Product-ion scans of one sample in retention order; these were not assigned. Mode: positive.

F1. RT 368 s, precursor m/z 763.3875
421.231 100
365.136 30
422.235 21
437.088 16
366.133 12
105.029 11
163.074 9
437.063 7
438.089 7
419.075 7
435.096 7
197.009 7
419.177 6
423.079 6
155.098 6
221.065 6
196.017 5
472.248 5
128.061 5
146.976 5
185.008 5
343.731 5

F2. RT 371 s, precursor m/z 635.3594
365.135 100
366.136 32
367.139 13
633.388 13
365.229 11
293.208 9
327.195 9
300.187 9
173.115 8
292.840 8
363.234 8
163.074 8
349.178 8
366.226 8
616.333 8
105.070 8
266.092 8
336.187 8
338.121 8
513.279 8
617.434 8
97.058 7

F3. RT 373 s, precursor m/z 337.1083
335.123 100
337.103 41
295.167 10
283.131 5

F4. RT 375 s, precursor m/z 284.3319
284.331 100
101.097 8
149.127 8
245.152 8
230.206 8
246.047 8
266.187 8
244.232 7
109.106 7
139.069 7
135.121 6
275.157 6
103.078 6
104.996 6
137.135 6
145.127 6
231.204 6
263.087 5

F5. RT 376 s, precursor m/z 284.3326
284.330 100
229.160 9
123.130 9
257.137 9
245.201 8
114.100 8
125.098 8
135.113 8
135.043 7
152.030 7
199.170 7
96.095 7
126.102 7
261.044 7
121.103 7
131.105 7
169.123 7
207.211 7
246.237 6
265.220 5

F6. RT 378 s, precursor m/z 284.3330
284.330 100
247.204 12
266.222 8
103.078 7
132.047 7
99.078 7
265.137 7
163.148 7
223.237 7
239.129 7
247.127 7
115.073 6
125.099 6
180.082 6
227.103 6
89.057 6
265.211 6
121.096 6
181.154 6
225.181 6
263.889 6

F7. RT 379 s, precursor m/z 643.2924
365.132 100
366.135 31
349.137 21
367.142 20
227.194 19
211.138 11
319.218 11
625.403 10
349.236 10
487.250 10
367.100 9
157.122 9
158.091 9
168.103 9
177.114 9
199.122 9
327.016 9
345.111 9
628.450 9
255.180 8
257.239 8
320.851 8

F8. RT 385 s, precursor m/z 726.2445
355.108 100
356.112 30
722.501 20
723.510 14
377.088 13
372.135 9
167.079 9
247.047 9
357.109 9
177.109 9
261.069 8
279.081 8
375.251 8
705.474 7
724.510 7
257.129 7
205.040 6
330.860 6
126.064 6
580.364 6
141.113 5
227.127 5

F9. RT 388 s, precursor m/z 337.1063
337.104 100
130.886 11
142.936 11
289.157 9
307.182 9
243.208 9

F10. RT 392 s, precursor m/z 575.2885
575.282 100
271.164 11
142.937 9
455.331 5
265.097 4
105.032 4
471.328 4
319.224 3
163.077 3
496.419 3
239.082 3
497.421 3
193.086 3
495.330 3
495.397 3
325.239 2
237.069 2
280.114 2
494.301 2
141.090 2
265.149 2
573.388 2

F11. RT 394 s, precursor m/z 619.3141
619.310 100
499.361 13
500.369 5
616.492 4
249.169 3
321.243 3
265.095 3
540.448 3
515.343 3
146.098 3
451.070 3
516.364 3
539.356 3
273.196 3
111.111 3
245.155 3
270.839 3
344.236 3
495.330 3
255.145 3
276.208 3
363.135 3

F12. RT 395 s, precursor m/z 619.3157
619.307 100
499.354 15
337.108 8
540.438 7
151.033 6
239.083 6
338.096 6
539.414 6
301.273 5
371.223 5
321.236 5
389.276 4
500.372 4
386.227 4
168.106 4
254.152 4
146.089 4
309.182 4
405.213 4
599.490 4
102.071 4
124.074 4

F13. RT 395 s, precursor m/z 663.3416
663.336 100
543.380 23
544.394 14
365.134 10
499.356 7
562.395 7
319.225 7
545.391 6
266.105 5
366.134 5
174.124 5
239.082 5
391.075 5
375.244 4
279.250 4
306.137 4
661.457 4
105.068 4
243.121 4
472.144 4
479.243 4
470.491 4

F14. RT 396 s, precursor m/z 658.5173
561.398 100
658.508 83
562.400 31
641.485 20
577.373 18
563.399 17
283.261 14
543.379 13
233.064 12
251.049 12
195.130 11
339.248 11
459.273 11
163.031 10
133.088 9
199.121 9
242.139 9
254.165 9
288.191 9
291.888 9
295.961 9
451.167 9

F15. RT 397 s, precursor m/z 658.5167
658.508 100
561.398 42
562.402 28
641.487 24
656.496 13
190.133 12
221.133 12
642.486 12
111.077 10
438.466 9
543.387 9
633.319 8
133.082 8
207.046 8
303.105 8
321.237 8
403.330 8
139.050 8
142.113 8
365.089 8
383.224 8
562.206 8

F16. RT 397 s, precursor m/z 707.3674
707.362 100
587.413 39
365.136 21
606.427 20
627.465 14
605.423 12
588.406 11
607.428 11
703.553 11
705.474 10
704.554 8
208.172 7
603.398 7
185.128 6
309.123 6
309.197 6
371.211 6
703.994 6
133.084 6
225.975 6
510.131 6
674.402 6

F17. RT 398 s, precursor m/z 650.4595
650.453 100
337.104 42
283.263 31
177.110 19
321.236 17
647.500 14
630.479 13
199.116 12
210.116 12
243.152 11
284.266 11
124.079 11
212.135 11
538.352 11
224.045 10
221.139 10
251.799 10
258.145 10
121.098 9
133.079 9
145.117 9
315.289 9

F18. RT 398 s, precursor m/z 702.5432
605.424 100
702.535 44
606.425 21
685.506 13
687.517 8
133.086 8
686.523 7
183.208 7
624.389 7
375.239 6
587.420 6
301.346 6
415.803 5
535.408 5
700.496 5
216.167 4
355.241 4
388.822 4
700.427 4

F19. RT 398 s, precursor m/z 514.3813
512.414 100
495.388 26
496.393 7
505.863 7
506.371 6
327.200 6
221.136 5
508.342 5
133.086 5
257.247 4

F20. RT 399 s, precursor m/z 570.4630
570.457 100
553.432 52
371.224 31
554.435 27
271.259 18
133.084 14
555.427 13
255.231 11
391.213 11
222.139 10
116.086 8
309.199 8
227.241 8
327.225 8
435.333 8
460.830 8
536.992 8
286.089 8
510.198 8
553.701 8
301.256 7
323.166 7

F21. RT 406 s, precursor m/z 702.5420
702.536 100
177.111 13
685.507 13
183.212 12
385.177 11
363.194 11
451.197 11
310.186 10
503.302 10
686.515 8
133.085 8
250.130 8
221.139 7
115.107 7
584.370 7
606.388 7
687.507 7
265.164 6
283.268 6
287.806 6
295.217 6
365.135 6

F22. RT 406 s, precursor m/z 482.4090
465.378 100
283.174 70
177.110 23
133.085 19
466.382 16
183.209 9
284.180 9
467.382 9
255.237 7
480.388 6
239.150 5
421.358 5
399.310 5
461.778 5
285.178 5
422.347 5
221.138 4
133.968 4
137.097 4
319.215 4
379.233 4
437.222 4

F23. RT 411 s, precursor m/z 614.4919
597.457 100
415.250 47
221.136 36
133.085 28
598.461 26
177.111 20
599.448 19
271.258 18
283.174 16
283.260 15
184.214 15
309.181 15
265.162 14
315.288 14
416.245 13
205.097 12
136.108 11
497.347 11
277.180 11
135.096 10
301.145 10
378.274 10

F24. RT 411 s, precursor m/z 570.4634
570.455 100
371.229 31
553.431 28
554.431 21
177.110 20
133.084 12
119.085 10
177.133 8
327.207 7
487.074 5
266.167 5
271.265 5
309.187 5
135.096 5
221.135 5
223.151 5
283.177 5
343.219 5
353.218 5
538.357 5
123.080 5
207.060 5

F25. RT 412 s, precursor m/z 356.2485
163.075 100
353.303 66
173.136 58
97.049 55
296.324 55
127.140 50
231.169 50
259.265 50
197.228 45

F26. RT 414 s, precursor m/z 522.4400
145.120 100
509.404 35
443.338 33
289.236 31
217.177 29
146.124 22
327.199 22
505.406 16
421.343 12
506.410 12
177.112 11
522.434 11
297.175 10
298.165 10
315.284 10
507.413 9
95.016 7
99.045 7
175.125 7
171.115 7
203.182 7
127.148 7

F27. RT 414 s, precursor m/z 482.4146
465.375 100
283.172 68
466.380 29
177.109 19
133.084 14
183.211 13
271.263 12
284.178 10
315.289 9
400.309 7
399.302 7
446.798 6
431.368 6
402.129 6
235.204 6
191.179 5
229.211 5
221.138 5
111.113 5
178.118 5
272.264 5
145.011 5

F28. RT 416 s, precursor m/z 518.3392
421.353 100
422.355 21
438.379 20
439.374 15
239.152 12
177.092 11
515.353 10
179.104 10
443.334 9
127.145 8
175.128 8
173.115 8
208.129 8
440.792 8
105.033 8
291.208 7
155.098 7
195.127 7
210.110 7
225.064 7
455.345 7
421.302 6

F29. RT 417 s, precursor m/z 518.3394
421.350 100
438.377 41
422.355 20
177.089 11
439.378 11
423.360 10
516.371 8
131.082 7
221.138 7
232.037 7
372.254 7
233.172 7
281.263 7
105.031 6
239.155 6
124.986 6
225.115 6
408.120 6
421.412 6
99.051 6
117.091 6
133.088 6

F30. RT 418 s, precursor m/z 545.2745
545.271 100
142.937 11
441.332 9
466.410 8
507.991 8
509.745 8
467.421 6
510.324 6
202.132 6
377.256 6
425.317 6
441.304 6
495.243 6
193.041 6
377.327 6
392.192 6
411.289 6
489.992 6
123.040 5
215.081 5
281.255 5
390.293 5

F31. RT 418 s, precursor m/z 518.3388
421.349 100
438.376 45
422.354 24
177.090 15
239.147 11
439.383 10
423.355 9
515.356 9
516.356 8
239.187 7
385.176 7
238.917 7
387.262 7
217.089 7
456.202 7
477.264 7
212.149 6
515.269 6
137.093 6
149.130 6
169.009 6
240.141 6

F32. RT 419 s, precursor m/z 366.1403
366.138 100
339.159 26
326.161 20
144.001 16
135.119 14
142.941 14
322.164 14
341.165 14
179.144 14
215.058 14
241.085 14
184.987 13
211.067 13
326.211 13
155.107 12
203.020 12
252.049 12
271.257 12
301.152 12
340.173 12
98.974 11
177.165 11

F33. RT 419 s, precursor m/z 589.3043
589.298 100
469.349 10
510.437 7
546.357 7
569.378 7
282.125 5
142.937 4
551.359 4
265.105 3
303.185 3
485.341 3
371.292 3
287.149 3
319.152 3
380.805 3
510.331 2
380.301 2
511.437 2
381.300 2
470.349 2
486.349 2
547.371 2

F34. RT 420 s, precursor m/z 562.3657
482.402 100
465.376 66
483.404 32
487.360 25
466.380 19
283.175 13
559.373 9
559.418 6
273.186 5
467.371 5
315.279 5
484.411 5
153.089 5
191.176 5
252.206 4
271.257 4
277.131 4
349.196 4
367.181 4
155.189 4
166.124 4
223.037 4

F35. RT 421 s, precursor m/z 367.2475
365.134 100
365.260 46
321.157 17
367.244 16
303.143 12
339.162 11
215.186 7
286.270 6
319.136 6
170.992 6
100.953 6
199.027 6
141.958 5
335.290 5
344.081 5
344.172 5
153.993 5
305.150 5
123.119 5
142.993 5
160.031 5
246.146 5

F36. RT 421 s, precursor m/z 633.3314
633.324 100
513.372 31
630.231 11
142.935 9
514.374 7
239.084 6
555.468 6
631.233 5
265.165 5
530.377 5
377.269 4
337.104 4
265.100 4
333.236 4
173.877 4
469.333 4
509.339 4
287.142 3
307.213 3
553.440 3
295.684 3
381.315 3

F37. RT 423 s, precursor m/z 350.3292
151.096 100
333.299 76
133.083 16
335.298 15
152.101 14
334.307 12
125.139 11
127.144 9
298.285 9
348.164 8
105.035 8
107.068 8
142.160 7
211.197 7
113.128 7
326.872 7
271.267 6
313.267 5

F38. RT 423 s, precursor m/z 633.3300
633.322 100
513.375 11
553.426 8
265.094 7
151.032 6
142.938 6
239.084 6
630.245 5
337.093 5
631.450 5
339.710 5
133.089 5
334.238 5
111.115 4
177.108 4
516.816 4
144.072 4
183.212 4
282.124 4
554.427 4
230.147 4
272.854 4

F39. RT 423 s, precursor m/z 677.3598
677.351 100
557.401 24
365.138 9
337.105 9
558.409 7
177.045 7
366.141 6
287.147 5
338.104 5
575.406 5
283.115 5
239.086 4
469.357 4
487.368 4
265.102 3
573.401 3
343.148 3
485.119 3
513.368 3
173.128 3
309.138 3
341.247 3

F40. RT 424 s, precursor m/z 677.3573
677.351 100
557.399 37
365.136 11
597.457 9
558.404 8
559.399 7
142.935 6
309.129 6
337.097 6
575.408 5
283.113 4
239.081 4
280.923 4
365.284 4
573.404 4
675.454 4
245.143 3
281.143 3
100.053 3
195.072 3
231.133 3
309.245 3

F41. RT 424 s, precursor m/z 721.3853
721.377 100
601.427 36
602.435 17
620.438 14
377.262 11
378.272 11
311.296 8
603.425 8
188.107 8
619.457 6
265.101 6
283.117 6
421.284 6
239.083 5
365.261 5
177.112 5
575.049 5
124.081 5
489.315 5
373.878 4
432.285 4
618.424 4

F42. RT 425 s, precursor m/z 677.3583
365.132 100
557.400 90
337.103 78
558.407 51
366.138 47
377.269 45
675.469 42
597.452 36
271.272 35
598.452 33
235.152 32
338.169 31
598.380 31
243.133 29
416.261 29
657.644 29
263.172 28
325.264 28
338.114 28
627.932 28
159.100 27
253.132 27

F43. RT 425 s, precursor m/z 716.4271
619.438 100
620.439 32
311.294 20
365.271 16
601.427 16
621.441 15
175.133 9
366.129 9
377.268 9
141.114 9
257.244 9
335.134 9
615.496 9
161.120 8
239.085 8
510.387 8
142.941 8
385.246 8
388.915 8
619.347 8
620.193 8
678.010 8

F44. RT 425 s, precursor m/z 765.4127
765.401 100
645.459 32
646.461 25
146.113 9
665.471 8
427.244 7
685.513 7
144.089 6
397.202 6
170.990 6
233.120 6
663.466 6
184.052 6
215.160 6
664.468 6
142.936 5
601.409 5
221.073 5
263.136 5
663.521 5
715.482 5
746.790 5

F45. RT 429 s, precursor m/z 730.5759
730.573 100
173.151 33
231.196 28
115.113 22
713.540 18
428.211 12
427.216 10
174.137 10
221.150 9
289.282 9
290.240 9
714.550 9
116.118 8
256.987 8
117.090 8
267.180 8
295.206 8
367.273 8
535.947 8
305.227 7
325.257 7
326.269 7

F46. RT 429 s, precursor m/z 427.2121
427.210 100
151.098 11
301.141 9
155.068 7
310.148 7
95.053 6
217.098 6
347.316 6
149.020 6
325.322 6
329.188 6

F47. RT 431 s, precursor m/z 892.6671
892.658 100
876.638 13
133.082 11
134.090 10
298.268 10
367.196 10
126.943 9
228.919 9
283.154 9
467.215 9
169.190 9
201.110 9
330.310 9
159.100 8
227.172 8
142.934 8
602.385 8
637.388 8
738.441 8
853.311 8
875.624 7
890.612 5

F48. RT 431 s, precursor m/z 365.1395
365.135 100
224.054 4
236.073 4
345.237 4
295.203 4
243.094 3

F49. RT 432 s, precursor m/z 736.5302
736.524 100
326.259 8
249.106 7
732.563 7
232.204 7
325.192 7
716.559 7
233.150 7
243.121 7
473.995 7
559.423 7
155.073 6
359.183 6
363.199 6
465.227 6
734.421 6
404.289 6
543.408 6
399.190 5
555.300 5
733.478 5
397.189 4

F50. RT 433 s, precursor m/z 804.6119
804.605 100
787.581 19
547.398 7
505.404 6
551.387 6
293.176 5
311.188 5
471.243 5
110.057 5
329.195 4
221.136 4
224.167 4
284.255 4
367.271 4
133.088 3
229.142 3
355.151 3
640.710 3
796.039 3
255.237 3
202.112 3
265.123 3

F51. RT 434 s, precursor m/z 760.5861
760.575 100
743.552 23
744.553 17
177.108 6
133.084 5
452.223 4
509.255 4
709.199 4
397.246 4
95.080 3
243.158 3
111.117 3
115.109 3
286.284 3
330.310 3
504.310 3
531.372 3
335.210 3
458.217 3
97.101 3
135.120 3
265.158 3

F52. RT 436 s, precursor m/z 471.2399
471.236 100
195.120 15
199.168 13
111.115 10
257.088 7
142.940 6
392.363 5
347.316 5
372.296 5
367.296 4
130.085 3
212.216 3
243.146 3
131.012 3
358.163 3
109.102 3
329.195 3
369.302 3
93.060 3
108.052 3
313.272 3
367.193 3

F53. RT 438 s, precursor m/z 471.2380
471.235 100
409.193 12
142.938 10
123.080 9
135.124 8
91.053 8
263.850 8
427.195 8
195.119 8
374.209 8
147.116 7
161.095 7
171.104 7
213.115 7
282.184 7
303.223 7
391.186 7
469.354 7
391.330 6
391.346 5

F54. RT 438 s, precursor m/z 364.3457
232.071 100
250.083 68
203.068 34
204.083 32
243.103 26
205.082 19
251.091 16
304.987 13
151.095 12
176.063 12
105.037 12
133.089 12
145.103 12
206.100 11
214.062 11
347.278 11
320.232 11
233.077 8

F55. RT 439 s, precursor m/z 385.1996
272.068 100
385.195 99
383.277 41
273.072 20
102.953 16
215.000 15
131.985 14
235.991 14
281.023 14
298.045 14
337.169 14
338.176 14
290.074 13
383.345 13
301.211 12
327.682 12
357.182 11
383.176 9

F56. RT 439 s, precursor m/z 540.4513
523.421 100
540.445 70
524.421 42
327.202 24
133.086 17
285.276 12
457.348 11
458.353 11
525.421 10
413.327 10
329.302 10
197.222 9
177.109 7
328.201 7
414.329 7
241.250 7
283.176 6
221.133 6
125.097 4
175.099 4
435.373 4
115.077 4

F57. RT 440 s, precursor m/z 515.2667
515.262 100
436.397 7
142.935 5
513.359 3
105.033 2
303.228 2
367.283 2
411.312 2
437.400 2
177.088 2
435.371 2
412.313 2
425.282 2
455.323 1
227.166 1
243.235 1
511.835 1
172.099 1
234.174 1
370.296 1
391.181 1
252.001 1

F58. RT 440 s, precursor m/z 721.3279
721.323 100
105.033 19
365.127 18
182.997 10
242.247 10
365.252 10
718.517 10
307.095 9
355.264 9
154.092 9
266.255 9
369.295 9
717.537 9
177.091 9
177.122 9
179.104 9
231.066 9
289.035 9
290.299 8
367.212 8
598.478 8
367.277 7

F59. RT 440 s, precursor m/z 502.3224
141.112 100
112.089 38
499.369 25
198.105 22
177.091 19
289.221 19
95.084 18
327.243 18
461.756 18
243.133 16
422.372 16
397.308 16
460.096 16
117.090 15
420.169 15
479.180 15
267.177 14
430.126 14
499.149 14
142.114 13
499.291 10
499.307 10

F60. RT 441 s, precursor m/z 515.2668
515.261 100
436.397 14
513.352 8
391.343 8
177.090 5
413.213 5
239.147 4
437.400 4
392.354 4
259.130 4
397.267 4
409.188 4
438.403 4
142.941 3
455.313 3
512.528 3
207.152 3
482.378 3
377.190 3
393.342 3
251.169 3
101.057 2

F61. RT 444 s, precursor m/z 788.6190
788.608 100
231.195 37
173.151 15
463.363 12
309.225 11
233.177 10
772.577 9
117.092 8
290.240 8
773.596 8
118.093 7
771.591 7
251.178 7
330.260 7
415.074 7
133.086 6
174.155 6
269.071 6
365.142 6
115.109 6
233.199 6
262.888 6

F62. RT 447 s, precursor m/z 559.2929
559.287 100
480.423 15
481.430 8
142.939 7
480.334 3
456.329 3
439.330 2
133.083 2
539.417 2
435.363 2
438.420 2
448.282 2
557.290 2
239.147 2
243.130 2
557.008 2
134.085 2
189.125 2
255.151 2
295.691 2
391.271 2
424.077 2

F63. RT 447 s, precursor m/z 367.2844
365.134 100
367.280 12
243.099 7
237.150 5
273.275 5
234.137 5
261.105 5
327.271 5
120.971 5
364.940 5
338.212 4
345.173 4

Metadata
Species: Homo sapiens
MS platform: maXis
Sample: material: skin swab
Data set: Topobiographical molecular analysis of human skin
